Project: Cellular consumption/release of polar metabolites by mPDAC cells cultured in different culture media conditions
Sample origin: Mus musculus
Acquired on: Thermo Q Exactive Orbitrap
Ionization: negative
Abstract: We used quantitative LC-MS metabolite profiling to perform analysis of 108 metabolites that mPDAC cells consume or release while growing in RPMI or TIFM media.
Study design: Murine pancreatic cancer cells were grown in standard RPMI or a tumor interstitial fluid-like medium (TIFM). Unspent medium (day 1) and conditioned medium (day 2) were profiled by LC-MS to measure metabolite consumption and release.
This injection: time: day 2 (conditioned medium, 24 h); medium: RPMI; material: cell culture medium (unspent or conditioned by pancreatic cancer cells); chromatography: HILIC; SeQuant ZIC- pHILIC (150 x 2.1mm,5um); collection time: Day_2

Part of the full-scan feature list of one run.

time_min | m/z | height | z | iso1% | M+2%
2.70 | 159.509 | 3.7e4 | - | - | -
2.70 | 203.004 | 3.1e4 | - | - | -
2.70 | 137.025 | 3.0e4 | - | - | -
2.70 | 113.000 | 2.7e4 | - | - | -
2.70 | 227.131 | 2.7e4 | - | - | -
2.70 | 224.896 | 2.3e4 | - | - | -
2.70 | 164.037 | 2.3e4 | - | - | -
2.70 | 260.920 | 2.2e4 | - | - | -
2.70 | 209.936 | 2.0e4 | - | - | -
2.72 | 116.908 | 8.1e4 | - | - | -
2.72 | 120.902 | 2.9e4 | - | - | -
2.72 | 194.941 | 2.5e4 | - | - | -
2.72 | 146.989 | 2.4e4 | - | - | -
2.72 | 134.974 | 2.3e4 | - | - | -
2.72 | 192.068 | 2.3e4 | - | - | -
2.72 | 297.920 | 2.2e4 | - | - | -
2.72 | 117.057 | 2.1e4 | - | - | -
2.72 | 138.021 | 2.1e4 | - | - | -
2.74 | 118.905 | 1.2e5 | - | - | -
2.74 | 196.905 | 1.0e5 | - | - | -
2.74 | 232.926 | 9.9e4 | - | - | -
2.74 | 171.014 | 9.8e4 | - | - | -
2.74 | 160.898 | 5.7e4 | - | - | -
2.74 | 335.905 | 3.1e4 | - | - | -
2.74 | 222.899 | 2.6e4 | - | - | -
2.76 | 102.057 | 5.0e4 | - | - | -
2.76 | 242.009 | 2.3e4 | - | - | -
2.78 | 147.013 | 7.7e4 | - | - | -
2.78 | 179.013 | 5.6e4 | - | - | -
2.78 | 91.023 | 5.4e4 | - | - | -
2.78 | 91.031 | 4.6e4 | - | - | -
2.78 | 99.009 | 3.5e4 | - | - | -
2.78 | 373.058 | 2.9e4 | - | - | -
2.78 | 176.896 | 2.2e4 | - | - | -
2.78 | 344.981 | 2.1e4 | - | - | -
2.80 | 235.955 | 1.4e5 | - | - | -
2.80 | 96.978 | 1.2e5 | - | - | -
2.80 | 135.946 | 4.6e4 | - | - | -
2.80 | 164.048 | 3.5e4 | - | - | -
2.80 | 94.985 | 3.4e4 | - | - | -
2.82 | 98.968 | 1.7e5 | - | - | -
2.82 | 337.901 | 2.4e4 | - | - | -
2.82 | 865.165 | 2.2e4 | - | - | -
2.82 | 458.843 | 2.1e4 | - | - | -
2.82 | 313.933 | 2.1e4 | - | - | -
2.82 | 127.949 | 1.9e4 | - | - | -
2.84 | 545.028 | 5.8e4 | 1 | 28 | -
2.84 | 197.960 | 2.9e4 | - | - | -
2.86 | 343.066 | 2.0e4 | - | - | -
2.86 | 178.967 | 2.0e4 | - | - | -
2.88 | 76.971 | 1.3e5 | - | - | -
2.88 | 351.863 | 2.3e4 | - | - | -
2.88 | 420.858 | 1.9e4 | - | - | -
2.90 | 139.065 | 6.3e4 | - | - | -
2.90 | 274.883 | 4.6e4 | - | - | -
2.90 | 137.988 | 2.3e4 | - | - | -
2.90 | 307.122 | 2.1e4 | - | - | -
2.92 | 94.978 | 3.4e4 | - | - | -
2.94 | 115.041 | 8.7e4 | - | - | -
2.94 | 350.863 | 7.7e4 | - | - | -
2.94 | 252.886 | 6.5e4 | - | - | -
2.96 | 94.978 | 3.6e4 | - | - | -
2.96 | 270.891 | 3.2e4 | - | - | -
2.96 | 414.879 | 3.0e4 | - | - | -
2.96 | 94.993 | 2.0e4 | - | - | -
2.98 | 178.052 | 3.7e4 | - | - | -
2.98 | 499.153 | 2.3e4 | - | - | -
2.98 | 236.955 | 2.0e4 | - | - | -
3.00 | 336.901 | 9.1e4 | - | - | -
3.00 | 254.884 | 5.9e4 | - | - | -
3.00 | 310.904 | 3.1e4 | - | - | -
3.04 | 320.898 | 3.6e4 | - | - | -
3.06 | 194.057 | 2.4e4 | - | - | -
3.08 | 160.951 | 2.4e4 | - | - | -
3.08 | 90.972 | 2.2e4 | - | - | -
3.08 | 523.373 | 2.0e4 | - | - | -
3.10 | 96.978 | 1.2e5 | - | - | -
3.10 | 77.015 | 5.4e4 | - | - | -
3.10 | 662.392 | 1.9e4 | - | - | -
3.12 | 93.010 | 2.9e4 | - | - | -
3.14 | 76.971 | 1.1e5 | - | - | -
3.14 | 429.198 | 2.0e4 | - | - | -
3.16 | 75.003 | 2.3e4 | - | - | -
3.18 | 197.105 | 1.2e5 | - | - | -
3.20 | 275.937 | 2.7e4 | - | - | -
3.22 | 139.977 | 2.6e4 | - | - | -
3.22 | 104.004 | 2.0e4 | - | - | -
3.24 | 98.950 | 2.1e4 | - | - | -
3.24 | 523.380 | 2.1e4 | - | - | -
3.26 | 188.988 | 7.6e4 | - | - | -
3.26 | 159.511 | 3.3e4 | - | - | -
3.26 | 94.984 | 2.6e4 | - | - | -
3.28 | 163.989 | 2.2e4 | - | - | -
3.28 | 335.017 | 2.1e4 | - | - | -
3.30 | 341.182 | 2.5e4 | - | - | -
3.32 | 257.927 | 2.8e4 | - | - | -
3.34 | 159.508 | 3.5e4 | - | - | -
3.36 | 76.971 | 1.3e5 | - | - | -
3.36 | 164.985 | 3.6e4 | - | - | -
3.38 | 75.003 | 9.4e4 | - | - | -
3.38 | 75.017 | 5.6e4 | - | - | -
3.38 | 424.006 | 3.2e4 | - | - | -
3.38 | 199.009 | 2.3e4 | - | - | -
3.40 | 115.922 | 3.8e4 | - | - | -
3.40 | 75.018 | 3.5e4 | - | - | -
3.40 | 74.999 | 2.2e4 | - | - | -
3.42 | 248.082 | 3.1e4 | - | - | -
3.42 | 109.997 | 2.5e4 | - | - | -
3.42 | 129.093 | 2.1e4 | - | - | -
3.44 | 143.109 | 1.1e5 | - | - | -
3.44 | 149.996 | 3.7e4 | - | - | -
3.44 | 171.013 | 3.6e4 | - | - | -
3.44 | 136.044 | 2.8e4 | - | - | -
3.44 | 260.131 | 2.4e4 | - | - | -
3.44 | 165.042 | 2.3e4 | - | - | -
3.44 | 292.202 | 2.3e4 | - | - | -
3.44 | 171.104 | 2.1e4 | - | - | -
3.44 | 199.172 | 1.9e4 | - | - | -
3.44 | 106.004 | 1.9e4 | - | - | -
3.44 | 97.041 | 1.9e4 | - | - | -
3.46 | 154.089 | 1.0e5 | - | - | -
3.46 | 115.077 | 9.5e4 | - | - | -
3.46 | 336.330 | 3.5e4 | - | - | -
3.48 | 163.114 | 1.4e5 | 1 | 15 | -
3.48 | 155.007 | 3.4e4 | - | - | -
3.48 | 285.128 | 3.4e4 | - | - | -
3.48 | 149.062 | 2.4e4 | - | - | -
3.50 | 135.046 | 1.9e5 | - | - | -
3.50 | 164.048 | 1.4e5 | - | - | -
3.50 | 175.099 | 3.6e4 | - | - | -
3.50 | 171.068 | 3.5e4 | - | - | -
3.50 | 609.198 | 3.3e4 | - | - | -
3.50 | 423.977 | 3.2e4 | - | - | -
3.50 | 372.159 | 3.1e4 | - | - | -
3.50 | 157.088 | 2.8e4 | - | - | -
3.50 | 104.004 | 2.2e4 | - | - | -
3.50 | 553.759 | 2.0e4 | - | - | -
3.50 | 407.283 | 2.0e4 | - | - | -
3.52 | 307.122 | 1.4e5 | - | - | -
3.52 | 545.028 | 1.4e5 | 1 | 30 | -
3.52 | 133.088 | 9.8e4 | - | - | -
3.52 | 99.009 | 9.6e4 | - | - | -
3.52 | 158.084 | 9.0e4 | - | - | -
3.52 | 192.068 | 7.3e4 | - | - | -
3.52 | 101.062 | 5.7e4 | - | - | -
3.52 | 157.052 | 3.9e4 | - | - | -
3.52 | 143.073 | 3.5e4 | - | - | -
3.52 | 241.121 | 3.4e4 | - | - | -
3.52 | 123.057 | 3.3e4 | - | - | -
3.52 | 172.099 | 3.2e4 | - | - | -
3.52 | 393.044 | 3.1e4 | - | - | -
3.52 | 638.026 | 2.9e4 | - | - | -
3.52 | 137.968 | 2.5e4 | - | - | -
3.52 | 120.058 | 2.4e4 | - | - | -
3.52 | 192.992 | 1.9e4 | - | - | -
3.52 | 187.075 | 1.9e4 | - | - | -
3.54 | 164.901 | 6.8e4 | - | - | -
3.54 | 178.967 | 4.2e4 | - | - | -
3.54 | 165.051 | 4.2e4 | - | - | -
3.54 | 190.056 | 3.6e4 | - | - | -
3.54 | 159.510 | 3.4e4 | - | - | -
3.54 | 215.116 | 3.3e4 | - | - | -
3.54 | 126.058 | 2.8e4 | - | - | -
3.54 | 667.838 | 2.3e4 | - | - | -
3.54 | 149.002 | 2.2e4 | - | - | -
3.56 | 162.904 | 8.6e4 | - | - | -
3.56 | 180.071 | 3.1e4 | - | - | -
3.56 | 149.029 | 1.9e4 | - | - | -
3.56 | 209.047 | 1.9e4 | - | - | -
3.58 | 142.959 | 5.0e4 | - | - | -
3.58 | 150.067 | 3.2e4 | - | - | -
3.60 | 188.037 | 8.0e4 | - | - | -
3.60 | 194.078 | 3.5e4 | - | - | -
3.60 | 132.930 | 3.3e4 | - | - | -
3.62 | 187.907 | 3.3e4 | - | - | -
3.62 | 144.917 | 2.5e4 | - | - | -
3.62 | 260.931 | 2.4e4 | - | - | -
3.64 | 107.935 | 1.3e5 | - | - | -
3.64 | 125.901 | 1.0e5 | - | - | -
3.64 | 114.937 | 9.3e4 | - | - | -
3.64 | 127.898 | 9.2e4 | - | - | -
3.64 | 214.835 | 8.1e4 | - | - | -
3.64 | 130.932 | 5.3e4 | - | - | -
3.64 | 293.109 | 3.2e4 | - | - | -
3.64 | 167.853 | 3.0e4 | - | - | -
3.64 | 207.832 | 2.3e4 | - | - | -
3.64 | 154.944 | 2.3e4 | - | - | -
3.66 | 143.917 | 2.0e5 | - | - | -
3.66 | 196.868 | 1.2e5 | - | - | -
3.66 | 194.870 | 1.2e5 | - | - | -
3.66 | 195.062 | 7.6e4 | - | - | -
3.66 | 212.836 | 5.9e4 | - | - | -
3.66 | 116.935 | 4.6e4 | - | - | -
3.66 | 424.009 | 2.5e4 | - | - | -
3.68 | 169.851 | 4.8e4 | - | - | -
3.68 | 216.832 | 2.9e4 | - | - | -
3.68 | 207.109 | 2.5e4 | - | - | -
3.68 | 104.004 | 2.1e4 | - | - | -
3.68 | 171.849 | 2.1e4 | - | - | -
3.68 | 134.866 | 2.0e4 | - | - | -
